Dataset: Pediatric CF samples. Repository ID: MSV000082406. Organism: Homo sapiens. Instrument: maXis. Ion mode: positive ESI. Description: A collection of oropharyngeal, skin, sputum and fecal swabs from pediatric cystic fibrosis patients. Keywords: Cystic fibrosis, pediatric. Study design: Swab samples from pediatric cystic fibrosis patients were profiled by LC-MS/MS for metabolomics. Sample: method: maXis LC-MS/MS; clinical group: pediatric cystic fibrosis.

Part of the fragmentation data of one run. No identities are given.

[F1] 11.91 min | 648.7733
m/z 115.077,14|117.091,44|157.098,16|157.117,12|165.124,17|215.145,24|233.173,14|244.165,26|273.177,21|313.198,13|322.208,25|331.204,15|337.101,79|338.109,14|351.226,23|371.236,18|379.245,17|380.244,26|389.252,47|390.253,26|409.267,26|438.289,47|447.292,65|448.302,21|503.316,13|505.339,16|563.377,42|564.385,15|621.420,37|622.416,25|645.490,19|646.494,26|648.778,100

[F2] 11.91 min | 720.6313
m/z 117.092,4|133.091,5|151.110,4|175.156,5|177.132,4|181.159,4|199.143,4|221.134,5|222.228,4|227.202,7|283.259,100|284.264,9|285.267,9|286.275,4|289.178,4|307.258,16|308.158,4|308.264,9|309.278,8|312.274,4|325.276,11|326.280,4|339.335,5|347.221,7|349.200,4|370.240,4|403.243,5|411.282,4|439.266,4|440.293,4|464.295,4|465.366,5|564.382,4|591.513,5|717.529,22|718.541,14

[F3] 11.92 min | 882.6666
m/z 97.070,9|99.080,8|101.059,8|117.093,11|135.119,10|141.088,8|177.101,8|179.106,11|189.117,11|201.132,11|201.155,8|226.958,12|233.130,8|239.160,16|304.121,9|309.272,11|310.273,8|311.289,11|365.276,8|370.247,10|442.270,8|482.248,8|568.445,10|583.891,8|597.411,11|611.388,9|653.501,8|705.662,8|748.583,8|783.564,9|827.557,9|879.599,8|879.667,18|880.680,12|880.959,8|882.666,100

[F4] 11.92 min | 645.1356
m/z 115.075,21|117.090,57|157.123,40|175.132,100|176.133,14|186.125,44|215.141,23|215.168,14|233.173,49|234.178,14|244.167,13|291.216,35|331.209,25|359.214,25|380.250,12|389.251,75|390.254,16|409.268,14|409.766,13|438.287,28|438.786,13|447.292,49|448.295,17|467.807,13|496.332,18|505.334,58|506.336,12|545.360,16|561.354,12|563.378,29|564.381,17|621.417,44|622.417,20|642.512,25|643.448,28|643.489,46

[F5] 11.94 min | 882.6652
m/z 94.072,6|127.147,6|137.082,6|137.098,6|147.114,6|155.111,7|157.096,8|167.107,10|176.114,6|205.115,6|226.952,9|245.135,6|263.189,8|267.153,6|289.166,9|295.202,6|300.241,6|307.185,6|312.201,7|315.123,5|317.203,8|354.128,6|365.195,6|391.185,5|399.259,5|401.267,9|443.336,10|527.399,6|595.344,6|631.498,5|678.120,5|728.505,6|753.613,8|879.656,11|880.668,17|882.661,100

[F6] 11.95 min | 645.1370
m/z 108.086,36|115.074,35|117.091,42|157.106,24|175.133,72|186.122,42|215.145,45|233.173,70|244.163,15|247.830,16|273.183,24|291.213,15|302.213,21|313.203,17|351.219,18|359.217,36|389.251,74|390.249,15|409.272,19|410.268,27|425.311,15|429.288,18|438.286,27|447.293,100|448.294,27|483.349,16|496.329,17|505.332,68|506.340,20|561.358,15|563.375,83|564.382,22|621.415,65|622.419,36|642.501,17|643.484,72

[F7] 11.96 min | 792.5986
m/z 95.047,4|96.053,5|123.086,4|123.114,4|161.129,4|205.123,4|216.916,4|223.137,4|257.162,4|267.279,4|291.197,7|302.720,3|309.279,19|311.299,4|331.231,5|345.238,4|366.715,5|371.084,4|417.332,5|427.271,4|477.332,4|481.297,4|491.355,4|505.328,4|508.352,4|534.447,5|553.414,5|554.450,4|616.536,4|731.707,4|746.202,4|788.578,7|789.533,7|789.628,6|790.637,4|792.598,100

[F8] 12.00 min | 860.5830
m/z 106.042,3|109.106,4|124.087,5|124.154,4|133.086,3|138.102,3|147.115,5|154.097,5|157.099,4|157.124,3|159.114,6|180.093,4|191.146,4|195.106,3|239.160,6|243.210,4|297.291,4|317.213,3|379.227,4|425.365,5|442.344,4|500.373,3|527.352,3|545.350,3|621.406,4|663.619,7|680.620,6|681.621,3|711.515,3|791.597,4|792.593,100|793.596,39|794.609,13|814.579,4|857.658,16|858.663,8

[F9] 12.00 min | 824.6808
m/z 111.118,21|112.122,13|121.067,10|177.113,12|183.100,9|189.127,12|249.195,10|255.231,100|256.232,19|257.238,10|267.118,10|283.263,28|297.275,26|302.199,13|339.319,15|389.253,10|399.350,11|496.839,15|514.347,10|553.427,13|564.547,11|582.901,11|583.885,14|612.913,17|613.478,11|621.420,25|641.427,14|679.452,13|814.896,10|821.610,21|822.228,47|822.565,41|822.656,16|822.900,35|823.093,10|824.676,31

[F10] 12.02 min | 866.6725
m/z 89.059,10|101.084,7|130.098,8|150.067,7|163.111,9|187.108,7|213.169,8|219.142,9|226.959,7|228.246,8|239.109,7|255.230,72|277.174,13|297.270,15|309.275,10|350.257,12|382.335,7|415.314,8|419.270,11|453.311,8|465.380,7|466.252,9|495.276,8|499.308,9|548.433,9|579.387,10|641.476,11|648.452,8|709.547,9|794.594,14|795.518,7|863.641,16|863.689,14|864.619,11|864.676,14|866.677,100

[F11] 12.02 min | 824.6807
m/z 134.088,6|139.110,10|153.093,7|201.162,8|226.950,6|233.183,9|255.232,100|256.233,12|283.262,22|297.277,15|345.228,9|349.198,8|375.206,9|387.309,6|437.259,6|438.284,7|438.797,8|447.290,10|496.326,11|496.819,7|525.355,7|525.852,7|541.380,6|567.430,8|582.375,9|583.387,7|585.449,7|679.445,9|821.608,8|821.652,6|822.231,26|822.563,19|822.616,14|822.675,10|822.895,15|824.673,24

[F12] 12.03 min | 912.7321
m/z 107.085,10|119.086,8|121.103,10|133.091,9|151.068,12|183.212,16|190.164,9|227.158,8|255.231,100|256.236,24|271.261,9|279.201,16|283.176,9|293.218,11|299.250,9|312.149,9|315.278,9|324.147,9|332.263,9|365.140,16|387.308,9|427.251,14|455.310,9|519.395,16|529.969,10|595.475,8|605.489,9|639.474,9|737.604,9|738.548,10|771.579,9|793.647,10|909.648,14|909.715,21|910.649,15|912.735,57

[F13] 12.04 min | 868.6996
m/z 133.083,11|149.131,18|151.112,8|165.127,7|169.118,7|177.113,12|206.088,9|209.117,8|227.140,9|237.150,7|245.114,9|255.231,100|256.230,15|276.113,7|283.259,12|347.146,7|389.196,7|477.338,8|479.366,7|527.405,7|528.353,7|568.368,9|581.436,16|583.441,8|584.431,8|586.333,9|599.368,7|692.662,13|735.615,7|797.593,9|822.565,7|864.617,9|865.681,18|866.580,12|866.671,69|868.689,38

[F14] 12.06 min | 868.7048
m/z 125.061,7|161.114,7|167.099,7|175.115,7|177.112,14|193.125,15|200.953,7|211.131,8|227.141,10|227.229,6|230.143,12|255.232,100|259.204,6|283.259,9|297.277,13|297.336,9|309.167,7|403.213,8|417.262,7|433.337,9|449.349,6|501.435,8|581.416,8|581.451,6|582.582,8|583.427,9|625.474,8|643.510,6|731.556,8|783.662,7|799.588,14|865.658,15|865.691,15|866.589,9|866.674,60|868.695,60

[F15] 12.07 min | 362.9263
m/z 90.978,72|105.042,40|106.035,23|146.105,33|158.967,100|163.075,92|164.078,54|200.952,30|243.097,46

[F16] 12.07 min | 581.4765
m/z 90.978,6|113.055,5|135.116,6|145.102,7|149.129,7|158.961,8|167.176,9|185.131,8|191.176,6|204.865,6|209.007,7|216.922,7|228.207,7|242.925,6|250.251,15|254.267,9|262.251,32|263.248,5|264.254,5|275.201,6|280.261,6|280.964,6|281.263,5|282.282,13|282.309,8|286.187,6|301.171,6|309.284,7|314.306,5|354.268,7|433.333,6|456.161,7|492.555,12|578.452,8|579.487,18|581.475,100

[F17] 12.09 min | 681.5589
m/z 99.046,4|127.106,4|141.088,4|151.115,4|163.108,4|187.145,6|207.139,9|227.190,4|235.173,5|251.158,4|263.253,5|271.247,4|279.163,9|283.262,11|284.262,7|285.270,9|298.269,8|337.104,25|345.241,7|355.316,4|361.230,4|365.133,21|366.137,17|367.102,4|387.251,10|395.252,24|396.252,8|397.270,6|397.297,4|399.220,5|495.273,4|664.620,13|678.582,4|679.544,46|679.611,8|681.561,100

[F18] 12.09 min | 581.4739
m/z 73.032,9|94.073,9|105.068,8|105.117,7|109.102,9|119.093,7|120.089,7|125.095,5|139.103,7|145.094,7|149.089,7|151.111,8|175.151,6|178.902,6|211.147,6|225.113,9|250.248,6|254.281,5|255.286,7|262.250,14|265.264,8|271.133,6|273.154,6|280.268,8|280.993,7|282.316,8|300.176,6|301.177,11|309.279,7|323.193,7|362.339,5|509.272,6|577.503,7|579.458,6|579.501,26|581.472,100

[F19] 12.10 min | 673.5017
m/z 111.080,6|133.108,6|135.119,13|145.100,7|153.068,6|167.108,6|211.244,6|227.124,6|235.131,7|263.127,14|283.263,100|284.265,22|289.264,7|307.260,6|310.275,6|311.120,7|320.238,6|321.242,8|325.275,13|326.273,7|333.167,13|334.167,11|345.248,12|359.211,9|361.243,10|386.235,18|387.248,12|388.249,7|389.233,20|390.226,8|603.516,8|648.435,9|649.118,8|670.510,9|671.522,19|673.504,27

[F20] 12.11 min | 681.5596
m/z 97.105,4|119.085,7|125.086,4|135.081,7|179.145,4|181.096,5|186.137,5|207.136,6|262.251,15|263.243,5|267.153,5|283.260,15|284.263,11|298.268,5|303.186,4|337.104,17|343.193,7|345.238,5|365.134,28|365.188,4|366.139,9|395.254,21|396.259,7|397.235,4|397.268,4|407.353,4|483.941,5|501.382,5|527.443,4|581.483,4|646.603,7|664.601,7|665.625,5|678.553,8|679.541,36|681.560,100

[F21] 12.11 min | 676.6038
m/z 118.082,3|119.078,2|135.116,3|159.116,4|161.136,3|191.143,3|222.150,4|227.198,3|233.112,2|239.150,3|249.107,3|283.261,100|284.268,16|319.171,3|321.230,3|325.267,5|326.272,7|334.173,4|337.104,13|339.075,3|355.310,4|359.214,3|361.232,5|362.220,4|362.261,3|365.135,25|366.140,6|389.230,4|391.313,3|393.277,3|395.258,12|397.261,4|443.374,3|563.400,5|673.503,17|674.507,10

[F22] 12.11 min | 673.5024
m/z 107.086,5|119.084,9|159.112,7|181.125,4|183.154,5|205.123,5|237.161,5|245.231,4|246.228,5|247.122,5|249.070,5|275.156,5|282.037,4|283.261,100|301.175,6|309.279,10|319.195,4|325.282,9|330.214,5|333.165,9|334.172,5|335.258,5|336.183,6|345.234,7|361.205,7|369.348,5|373.261,4|385.235,13|387.249,14|388.257,5|389.230,14|471.399,6|604.445,4|670.509,7|671.520,20|673.506,45

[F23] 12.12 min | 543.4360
m/z 90.974,7|125.097,7|143.079,9|179.138,7|192.118,11|201.083,7|215.103,6|217.119,12|254.274,7|256.261,6|259.112,7|259.168,100|260.170,5|277.180,6|283.262,26|284.268,7|311.294,12|337.114,8|379.380,7|502.319,5|541.432,7|541.529,11

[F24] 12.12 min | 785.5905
m/z 117.088,15|149.059,14|161.130,14|183.103,24|184.078,37|193.159,13|196.148,12|231.171,20|255.233,52|257.236,25|295.219,12|298.276,13|322.199,15|328.200,12|331.201,14|389.253,12|400.211,14|401.225,16|445.287,13|477.324,13|487.317,14|491.358,23|491.394,12|492.372,12|531.403,19|554.877,24|608.566,14|711.512,13|718.642,13|719.576,15|719.619,16|737.526,12|782.547,15|782.583,18|783.545,36|783.613,100

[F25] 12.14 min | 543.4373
m/z 124.086,6|125.094,7|131.087,8|133.096,6|200.956,8|201.074,7|201.091,10|211.133,6|230.096,6|259.166,100|259.266,7|260.161,5|261.171,7|282.255,10|284.267,4|291.000,5|312.310,7|338.101,6|460.240,5|516.207,4|540.349,6|540.527,11|541.426,12|543.439,20

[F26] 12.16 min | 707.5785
m/z 83.053,4|100.108,4|101.056,4|111.076,4|123.124,4|125.098,6|133.091,4|145.110,4|151.114,5|199.139,4|207.103,4|207.136,4|243.128,5|247.089,4|259.129,3|267.154,7|305.213,5|309.276,14|310.239,4|310.291,9|311.293,36|312.300,9|365.136,18|366.139,6|391.246,4|395.259,5|397.266,6|411.265,5|413.289,4|427.244,4|453.298,5|704.512,7|704.618,13|705.497,9|705.611,11|707.581,100

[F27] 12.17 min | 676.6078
m/z 86.069,5|95.091,5|105.067,6|111.082,6|117.110,5|135.117,6|139.077,5|143.085,5|145.100,3|163.139,4|199.173,3|203.188,5|213.164,6|227.204,5|236.136,4|241.225,3|245.151,4|251.161,5|277.148,5|283.263,100|284.266,18|292.302,3|295.151,6|309.275,7|311.299,4|325.272,4|326.282,4|333.197,3|337.108,8|359.220,3|365.134,19|395.306,3|397.268,4|673.508,19|674.520,13|674.859,4

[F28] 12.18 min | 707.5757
m/z 94.064,5|123.112,5|126.112,4|155.086,6|158.972,5|183.105,6|261.182,5|267.161,12|309.274,18|310.275,14|311.294,30|312.294,7|313.304,7|329.204,5|359.039,5|361.234,5|362.923,6|365.137,28|366.139,9|367.137,9|371.156,5|395.255,5|397.266,9|398.289,7|421.346,5|426.260,7|453.302,11|473.383,5|569.436,5|571.028,5|704.548,8|704.620,19|705.540,14|705.628,9|705.967,5|707.578,100

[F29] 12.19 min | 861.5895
m/z 91.054,4|129.055,4|145.104,4|155.102,4|157.083,4|217.070,3|239.161,4|249.145,4|255.149,4|277.211,4|279.261,3|285.206,3|324.144,4|345.247,5|351.283,4|409.265,5|421.353,5|437.333,4|495.358,3|507.409,4|518.435,4|523.417,5|525.330,5|658.488,6|681.615,4|693.506,4|709.487,4|727.385,4|791.618,4|792.593,100|793.602,57|794.600,12|794.669,4|814.583,4|859.603,11|859.653,14

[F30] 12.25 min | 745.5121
m/z 117.090,36|157.121,29|175.133,31|186.123,29|215.147,31|233.173,55|234.176,25|244.166,19|273.188,20|309.280,20|325.218,27|380.242,16|380.744,18|389.247,37|409.265,32|438.283,34|438.787,22|447.289,46|448.294,16|467.307,41|496.330,29|505.330,43|524.843,17|525.349,25|525.847,22|563.372,25|621.413,50|622.423,16|679.462,40|680.456,17|737.502,30|738.494,18|741.583,26|742.588,41|743.555,38|745.517,100

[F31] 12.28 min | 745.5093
m/z 115.074,25|117.089,84|157.121,24|175.133,55|186.124,44|215.161,21|233.173,53|244.163,29|247.835,21|273.186,43|291.213,39|331.224,24|389.257,36|409.259,23|409.768,28|438.286,29|438.791,21|447.293,47|467.307,45|467.809,25|496.327,29|496.836,26|505.333,50|525.349,31|525.851,30|563.376,55|583.384,33|621.424,36|679.460,65|680.459,21|737.501,50|741.593,41|742.588,40|743.532,36|743.581,26|745.512,100

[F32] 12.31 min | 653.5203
m/z 85.057,11|95.086,28|103.073,10|109.103,11|119.097,9|149.134,8|155.109,8|161.088,10|177.116,9|181.124,9|199.108,10|217.158,12|219.064,8|235.164,14|255.233,10|291.143,10|309.270,14|315.150,15|337.101,89|338.109,17|341.204,9|345.216,17|349.136,8|369.236,100|370.243,25|371.246,12|397.268,19|397.292,20|398.281,15|417.243,12|447.269,17|650.467,9|651.408,11|651.497,15|651.534,28|653.525,92

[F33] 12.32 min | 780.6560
m/z 133.085,9|135.113,4|173.122,6|177.109,6|215.146,5|255.231,100|255.276,6|256.236,21|257.233,5|257.302,4|274.100,4|283.264,19|284.266,5|286.023,4|297.272,8|339.324,5|341.298,4|353.213,4|355.070,7|356.067,7|387.306,5|406.334,4|439.323,4|441.309,4|447.304,6|451.375,4|453.277,4|488.427,5|489.363,4|495.314,5|497.359,6|523.373,6|554.377,4|617.492,4|777.604,13|778.601,8

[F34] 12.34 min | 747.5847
m/z 117.089,4|158.131,4|193.153,4|273.185,7|309.275,13|311.294,14|314.203,5|335.214,5|351.209,5|380.745,4|381.752,5|409.273,6|435.289,4|447.285,5|467.300,6|467.801,4|496.343,5|525.350,5|525.854,5|526.347,4|554.871,6|555.367,4|612.931,4|614.496,4|621.411,4|642.437,4|679.454,6|720.503,7|737.506,6|738.514,5|744.596,7|744.844,49|745.174,100|745.515,49|745.846,29|747.581,15

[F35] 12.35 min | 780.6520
m/z 109.075,3|125.100,3|134.105,3|167.107,6|175.131,4|180.143,3|201.166,4|211.204,4|216.171,4|226.952,3|239.124,4|242.161,4|249.140,3|249.182,3|255.229,100|256.234,17|283.171,4|283.262,12|284.260,6|287.187,5|297.274,5|361.197,3|366.212,3|497.316,5|497.355,4|554.376,3|642.462,3|679.461,4|723.486,4|776.607,6|777.540,4|777.597,8|777.651,4|778.592,7|778.679,4|780.659,19

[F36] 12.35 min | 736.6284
m/z 99.077,4|117.089,4|125.098,4|139.014,4|157.117,6|175.127,9|192.144,5|233.156,6|255.230,100|256.235,12|283.263,17|284.271,6|297.276,7|298.281,5|309.226,12|349.255,4|379.257,4|380.261,5|421.238,4|425.310,5|438.289,4|447.291,6|448.297,5|453.286,10|483.349,4|483.383,5|505.327,10|563.373,6|571.140,4|599.450,4|602.503,13|679.443,5|733.555,10|733.611,6|734.608,5|734.649,6

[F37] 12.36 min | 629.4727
m/z 95.084,3|101.079,2|105.075,4|124.087,2|127.105,2|143.106,3|145.097,4|146.110,2|159.116,4|195.128,3|213.159,3|229.200,3|233.076,8|265.202,4|283.204,3|283.262,100|284.273,12|290.136,3|315.156,5|316.157,6|317.173,8|319.189,19|320.186,3|324.301,2|345.204,3|345.238,7|420.890,2|433.360,3|434.251,2|526.444,3|529.412,4|558.502,2|626.509,2|627.448,8|627.498,3|629.468,8

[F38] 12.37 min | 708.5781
m/z 89.061,13|135.129,13|162.139,14|167.070,15|175.118,15|183.096,23|187.149,13|209.116,15|223.174,14|226.948,17|233.153,16|267.157,22|279.155,21|297.167,24|301.168,15|309.277,13|311.185,13|311.293,30|312.289,23|343.232,26|361.233,48|362.236,17|365.135,75|366.135,24|399.218,27|411.337,15|451.276,15|639.503,22|641.456,24|705.551,27|705.600,16|705.637,18|706.535,19|706.589,31|706.669,14|708.581,100

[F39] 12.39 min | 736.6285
m/z 113.138,3|115.075,7|117.091,4|124.092,3|157.123,3|159.136,3|173.117,3|175.130,3|207.134,2|223.133,3|226.953,4|233.178,9|255.231,100|256.239,15|283.260,11|284.267,4|291.217,6|297.277,9|298.285,3|299.262,4|389.250,3|395.249,3|448.309,3|451.282,4|453.295,5|454.308,2|455.308,4|496.825,2|505.339,5|621.417,3|622.406,3|671.460,3|732.541,3|733.593,5|734.578,3|736.623,18

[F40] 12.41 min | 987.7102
m/z 87.043,16|99.082,11|115.082,13|117.096,12|157.121,24|159.135,10|175.132,40|186.119,15|233.176,13|273.188,12|291.217,15|293.700,10|302.206,16|328.757,11|331.224,13|349.261,11|357.776,12|360.264,9|371.247,10|386.807,8|407.300,11|447.322,15|465.338,11|505.332,11|563.371,8|621.420,8|657.499,8|679.468,21|796.550,9|854.601,8|911.635,9|984.720,43|985.229,17|985.692,14|985.746,11|987.712,100
